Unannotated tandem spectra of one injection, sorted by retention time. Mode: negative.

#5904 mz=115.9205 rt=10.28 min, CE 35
66.8867 0.08
73.8994 0.08
99.9255 1.00
115.9204 0.59

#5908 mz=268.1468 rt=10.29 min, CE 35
81.9524 0.02
96.9598 0.09
97.9587 0.02
98.9557 1.00
98.9639 0.21
268.1458 0.60

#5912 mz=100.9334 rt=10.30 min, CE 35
51.4426 1.00
62.7094 0.87
77.6304 0.97
84.7747 0.98

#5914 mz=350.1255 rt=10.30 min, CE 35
61.9881 0.07
96.9598 0.46
118.9581 0.01
149.1791 0.01
162.9745 0.01
178.9922 0.01
246.9989 0.01
265.1479 1.00
266.1508 0.05
315.8668 0.01
350.1257 0.04

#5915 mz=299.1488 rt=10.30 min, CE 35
58.9277 0.02
172.0000 0.03
183.0122 0.10
184.0155 0.14
185.0079 0.59
185.0168 0.11
186.0154 0.07
199.0235 0.04
204.0362 0.02
299.1494 1.00

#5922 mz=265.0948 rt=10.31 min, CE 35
79.9573 0.02
96.9600 1.00

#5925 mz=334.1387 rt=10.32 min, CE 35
51.9180 0.01
96.9598 0.62
97.9590 0.02
98.9555 0.05
117.9631 0.01
182.1113 0.01
182.1508 0.01
227.0537 0.01
250.1554 0.01
265.1480 0.33
266.1512 1.00
267.1418 0.06
300.9854 0.01
330.3317 0.01

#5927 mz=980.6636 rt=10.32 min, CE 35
96.9598 0.19
265.1478 1.00
266.1508 0.01

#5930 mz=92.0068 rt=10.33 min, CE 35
55.7774 0.96
61.4239 0.92
78.3279 1.00

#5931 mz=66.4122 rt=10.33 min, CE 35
50.4931 1.00
51.2754 0.76
53.9356 0.97
54.5553 1.00
55.4661 0.91

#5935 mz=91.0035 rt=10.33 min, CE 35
63.5747 0.98
76.0309 1.00
88.1231 0.80

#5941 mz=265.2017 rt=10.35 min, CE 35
79.9572 0.02
96.9599 1.00

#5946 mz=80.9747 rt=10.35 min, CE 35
50.1716 0.86
52.0859 0.85
53.2946 0.93
63.1078 0.93
66.0483 1.00
69.7131 0.85

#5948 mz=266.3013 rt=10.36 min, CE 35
79.9571 0.02
96.9599 1.00
97.9590 0.06
97.9638 0.01
98.9556 0.28
98.9639 0.05

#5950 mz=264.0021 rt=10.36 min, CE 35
79.9570 0.02
96.9598 1.00

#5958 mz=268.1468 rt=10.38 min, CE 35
51.0247 0.02
51.9805 0.02
52.0549 0.02
54.9038 0.02
96.9598 0.08
98.9556 1.00
98.9640 0.20
99.9630 0.02
116.9946 0.02
185.0021 0.02
268.1458 0.62

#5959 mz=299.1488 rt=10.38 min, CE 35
81.9528 0.01
119.0498 0.01
172.0000 0.01
183.0120 0.10
184.0153 0.17
185.0078 0.64
185.0167 0.11
186.0160 0.03
199.0233 0.01
200.0314 0.01
214.0468 0.01
227.0547 0.01
299.1493 1.00

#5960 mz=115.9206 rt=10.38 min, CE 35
59.0562 0.08
70.9869 0.08
70.9893 0.07
74.0243 0.08
98.8519 0.08
99.9255 1.00
103.0100 0.09
115.9205 0.74

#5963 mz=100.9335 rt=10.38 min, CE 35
70.7945 0.91
79.5518 0.92
88.9598 1.00

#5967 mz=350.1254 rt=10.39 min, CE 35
67.9767 0.04
96.9598 0.37
143.0637 0.04
150.0000 0.04
150.0099 0.04
150.0205 0.04
265.1477 1.00
302.7662 0.04

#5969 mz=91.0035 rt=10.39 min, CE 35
55.8045 0.97
70.6929 0.86
77.8488 1.00
85.0004 0.84

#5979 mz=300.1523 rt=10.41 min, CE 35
77.1057 0.01
81.0534 0.02
117.0185 0.01
132.9278 0.02
133.8801 0.01
180.1255 0.02
183.0112 0.02
184.0150 0.04
185.0078 0.31
185.0161 0.05
185.0307 0.02
186.0108 0.23
187.0184 0.03
217.0072 0.02
300.1508 1.00

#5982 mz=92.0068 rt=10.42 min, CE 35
55.9403 0.72
57.8078 1.00
61.4978 0.82
66.4441 0.83
69.7774 0.83
71.7909 0.80
73.8479 0.76
74.5189 0.99

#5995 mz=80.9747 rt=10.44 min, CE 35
50.2506 0.81
56.5627 0.81
58.0548 1.00
58.5814 0.87

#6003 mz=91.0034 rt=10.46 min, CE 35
50.5904 0.90
53.7033 0.94
58.2626 0.85
62.5334 1.00
69.7581 0.85
84.3634 0.87

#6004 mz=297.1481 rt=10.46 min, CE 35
79.9571 0.02
119.0500 0.02
170.0041 0.02
183.0121 1.00
184.0200 0.29
197.0277 0.03
198.0357 0.01
233.1911 0.01

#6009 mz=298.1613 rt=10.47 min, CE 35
79.9571 0.03
119.0501 0.02
170.0040 0.02
183.0120 1.00
184.0146 0.65
185.0084 0.09
185.0233 0.23
186.0157 0.03
197.0276 0.02

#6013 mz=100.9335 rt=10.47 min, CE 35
50.0354 0.95
61.6128 1.00
75.5036 0.85
76.7664 0.89
98.5665 0.99

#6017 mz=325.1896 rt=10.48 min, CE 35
170.0042 0.03
183.0119 1.00
184.0201 0.12
197.0278 0.03
198.0358 0.01

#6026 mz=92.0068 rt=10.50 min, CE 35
72.4728 1.00
78.9267 0.98

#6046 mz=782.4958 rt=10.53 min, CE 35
52.9361 0.01
63.9790 0.01
78.9586 0.02
130.0202 0.01
140.0114 0.03
196.0377 0.02
253.2172 1.00
254.2206 0.03
281.2485 0.40
282.2523 0.01
309.1739 0.02
313.3861 0.01
452.1828 0.01
478.2922 0.03
484.9095 0.01
714.5077 0.41
715.5103 0.01
761.5379 0.01
782.4934 0.02

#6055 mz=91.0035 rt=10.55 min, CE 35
50.7507 0.74
55.5058 0.89
56.5761 0.83
64.3133 0.77
86.8370 0.84
89.4612 1.00

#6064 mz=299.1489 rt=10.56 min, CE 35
50.0651 0.02
54.9888 0.02
55.0642 0.02
57.9955 0.02
91.8627 0.02
107.9969 0.02
128.0956 0.02
183.0120 0.11
184.0150 0.14
185.0078 0.56
186.0155 0.13
214.9929 0.02
299.1493 1.00

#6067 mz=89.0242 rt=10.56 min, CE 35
56.8253 0.14
59.6367 0.12
64.4488 0.12
65.4984 0.12
71.0133 0.12
71.4762 0.12
74.3557 0.11
74.8107 0.12
89.0242 1.00

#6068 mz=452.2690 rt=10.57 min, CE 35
78.9586 0.04
98.0352 0.02
140.0116 0.02
149.9774 0.03
214.0481 0.02
253.2172 0.74
254.2206 1.00
255.2231 0.94
271.7769 0.02
292.8660 0.02
306.9813 0.02
452.2688 0.18

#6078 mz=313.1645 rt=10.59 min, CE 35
59.0438 0.01
62.9811 0.01
81.0276 0.01
98.9555 0.03
137.0132 0.01
172.0001 0.02
183.0120 0.11
183.1660 0.01
184.0152 0.14
185.0078 0.55
185.0169 0.08
186.0158 0.05
197.0275 0.02
198.0309 0.02
199.0234 0.06
200.0311 0.02
313.1658 1.00

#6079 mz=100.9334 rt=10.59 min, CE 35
55.9733 0.95
66.4201 0.99
66.7332 1.00
73.1145 1.00
76.4832 0.89
85.7604 0.99

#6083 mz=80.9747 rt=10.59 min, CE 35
52.7744 0.96
58.1016 0.86
64.5442 0.86
77.4038 1.00

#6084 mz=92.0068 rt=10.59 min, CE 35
52.1180 1.00
60.3081 0.93
64.2878 0.87
66.7346 0.90
70.3542 0.85
77.2239 0.84

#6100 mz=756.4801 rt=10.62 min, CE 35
78.9586 0.02
96.9688 0.01
140.0114 0.03
196.0377 0.02
253.2172 1.00
254.2202 0.03
255.2328 0.35
281.2483 0.03
295.2646 0.01
452.2786 0.02
688.4922 0.39
689.4966 0.02
756.4805 0.02

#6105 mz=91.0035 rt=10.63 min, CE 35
55.6765 0.83
67.2145 0.88
77.2146 0.94
77.3937 0.98
78.6471 0.98
79.0752 0.77
86.1614 1.00

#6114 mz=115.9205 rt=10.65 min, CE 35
59.0019 0.07
59.0350 0.06
79.0870 0.07
99.9256 1.00
115.9204 0.75

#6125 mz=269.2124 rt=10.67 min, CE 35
59.0136 1.00
269.2122 0.21

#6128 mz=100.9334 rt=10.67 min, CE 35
55.2562 1.00
56.0203 0.94
63.8861 0.92
91.6001 0.96

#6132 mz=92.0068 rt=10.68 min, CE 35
58.2311 1.00
66.0893 0.81
66.7364 0.82
73.6278 0.84
74.9594 1.00
90.1290 0.85

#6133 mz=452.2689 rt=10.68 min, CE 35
65.0833 0.02
72.9204 0.02
78.8798 0.02
78.9588 0.10
80.9630 0.03
93.9242 0.02
140.0111 0.07
152.9957 0.02
154.9520 0.02
196.0383 0.11
197.0415 0.05
198.0424 0.04
216.0519 0.02
253.2172 0.71
254.2206 1.00
255.2231 0.83
256.2255 0.03
328.9826 0.03
396.3778 0.02
452.2682 0.47

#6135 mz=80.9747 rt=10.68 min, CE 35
51.6824 1.00
56.7077 0.94

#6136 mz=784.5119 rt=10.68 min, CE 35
78.9587 0.04
149.9874 0.03
150.0041 0.04
179.8127 0.03
183.0118 0.04
196.0378 0.07
214.0489 0.04
225.8365 0.05
253.2172 1.00
254.2208 0.06
255.2328 0.54
281.2485 0.88
283.2642 0.28
311.1685 0.42
312.1718 0.05
331.0473 0.03
335.3401 0.03
450.2624 0.05
625.3047 0.03
666.2701 0.03
716.5231 0.73
784.5107 0.05

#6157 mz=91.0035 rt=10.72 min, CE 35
56.0179 0.97
56.0620 1.00
73.5732 0.85

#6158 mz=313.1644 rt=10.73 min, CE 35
81.9529 0.01
119.0500 0.02
172.0000 0.02
183.0119 0.12
184.0154 0.16
185.0078 0.59
185.0167 0.09
186.0152 0.03
199.0237 0.01
200.0312 0.01
241.0702 0.01
313.1656 1.00

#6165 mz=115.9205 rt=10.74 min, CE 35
52.0724 0.05
56.5070 0.05
58.2409 0.06
68.6202 0.05
99.9255 1.00
115.9204 0.73

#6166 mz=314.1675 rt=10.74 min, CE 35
68.9952 0.01
81.9529 0.01
92.8778 0.01
149.0379 0.01
171.9998 0.01
173.0031 0.01
183.0119 0.02
184.0156 0.04
185.0078 0.33
185.0168 0.05
186.0107 0.22
187.0186 0.02
200.0310 0.01
201.0339 0.01
242.0741 0.01
279.1233 0.01
314.1666 1.00

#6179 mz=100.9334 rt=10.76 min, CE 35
50.5297 0.75
57.4337 0.86
69.4849 1.00
72.0341 0.86
86.7865 0.82
94.7734 0.80

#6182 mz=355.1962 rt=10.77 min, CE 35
58.9753 0.01
70.0564 0.01
79.9570 0.04
81.9529 0.05
96.9598 0.32
97.9474 0.01
97.9591 0.01
98.9556 0.50
98.9639 0.10
105.0139 0.01
117.9159 0.01
124.9711 0.03
190.9922 0.02
204.9890 0.02
210.9984 0.03
231.0049 0.03
308.3384 0.01
355.1955 1.00

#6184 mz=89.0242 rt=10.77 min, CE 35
54.5086 0.17
58.7910 0.17
60.4446 0.17
61.8937 0.16
62.6097 0.19
68.2972 0.19
68.5012 0.18
89.0241 1.00

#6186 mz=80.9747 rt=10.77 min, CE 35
50.2719 1.00
52.0849 0.82
63.6468 0.99
70.3978 0.98
76.2697 0.79

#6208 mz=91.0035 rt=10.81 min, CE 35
50.0422 0.76
53.0529 0.97
58.0837 0.88
58.8967 0.72
59.9528 0.85
60.0829 0.86
63.9053 0.74
65.9859 0.86
66.0100 0.87
66.9458 0.87
67.9219 1.00
69.9844 0.79
70.0960 0.83
70.9189 0.93
71.0738 0.82
72.9309 0.93
76.9003 0.78

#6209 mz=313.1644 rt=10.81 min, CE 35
81.9528 0.01
119.0498 0.01
171.9997 0.01
183.0119 0.10
184.0150 0.11
185.0079 0.49
185.0167 0.08
186.0158 0.14
198.0307 0.01
199.0233 0.01
241.0701 0.01
247.2063 0.01
313.1654 1.00

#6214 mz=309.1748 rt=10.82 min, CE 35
79.9568 0.06
96.9598 0.59
108.9901 0.02
122.9752 0.04
173.9816 0.02
204.9894 0.19
224.9950 0.08
239.9188 0.02
248.2621 0.02
309.1735 1.00

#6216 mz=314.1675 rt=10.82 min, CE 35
70.9938 0.01
110.1499 0.02
147.8323 0.01
154.0955 0.01
183.0116 0.01
184.0145 0.03
185.0078 0.28
185.0162 0.06
186.0100 0.16
187.0181 0.06
187.0267 0.02
192.8004 0.01
196.8814 0.01
314.1667 1.00

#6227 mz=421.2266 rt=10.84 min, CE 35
80.9649 1.00
421.2263 0.42

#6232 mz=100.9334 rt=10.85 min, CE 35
67.2151 0.97
71.3592 0.95
72.9442 0.90
85.2370 1.00
96.2649 0.98

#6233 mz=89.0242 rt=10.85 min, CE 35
51.8683 0.12
53.6700 0.14
54.2518 0.11
54.8165 0.13
62.9469 0.14
82.3573 0.17
89.0242 1.00

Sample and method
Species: Vibrio cholerae
Instrument: Thermo Fusion Orbitrap
Material: bacterial cells
Strain: N16961 background
Method: rp neg
This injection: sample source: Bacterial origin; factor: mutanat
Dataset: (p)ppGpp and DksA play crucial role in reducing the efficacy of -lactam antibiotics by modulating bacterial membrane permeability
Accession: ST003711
